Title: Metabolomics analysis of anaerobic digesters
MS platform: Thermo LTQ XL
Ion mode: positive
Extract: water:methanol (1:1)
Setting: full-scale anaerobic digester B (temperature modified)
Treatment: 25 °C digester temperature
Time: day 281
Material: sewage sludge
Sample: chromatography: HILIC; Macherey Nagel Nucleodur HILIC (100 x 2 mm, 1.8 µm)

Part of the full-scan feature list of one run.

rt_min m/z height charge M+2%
1.82 239.148 1.1e5 - -
1.82 101.070 1.5e4 - -
1.84 166.106 8.1e3 - -
1.85 79.989 3.6e5 - -
1.87 59.060 3.6e5 1 -
1.87 81.044 1.2e4 - -
1.90 304.299 3.9e4 - -
1.90 130.159 1.5e4 - -
1.90 301.204 9.5e3 - -
1.92 64.015 2.1e5 - -
1.92 324.069 1.5e4 - -
1.93 79.989 4.1e5 - -
1.93 60.044 3.1e5 - -
1.93 358.367 8.2e3 - -
1.96 101.071 1.6e4 - -
1.98 242.284 5.8e4 1 -
1.99 590.424 9.1e3 - -
2.01 244.263 1.1e4 - -
2.02 79.989 3.7e5 - -
2.02 81.987 2.0e4 - -
2.04 105.042 8.7e3 - -
2.05 240.152 1.0e4 - -
2.05 257.178 7.9e3 - -
2.07 71.037 8.0e3 - -
2.08 114.091 1.2e4 - -
2.08 168.068 8.0e3 - -
2.10 256.175 6.4e4 - -
2.10 305.302 1.1e4 - -
2.11 300.201 6.4e4 - -
2.11 136.061 3.8e4 - -
2.11 254.159 3.6e4 - -
2.13 59.060 3.7e5 - -
2.13 177.043 1.5e5 - -
2.13 196.067 8.8e3 - -
2.14 452.393 9.9e3 - -
2.14 287.112 8.2e3 - -
2.17 219.122 2.4e4 - -
2.17 276.280 1.0e4 - -
2.19 227.175 3.8e4 - -
2.20 74.096 4.8e4 - -
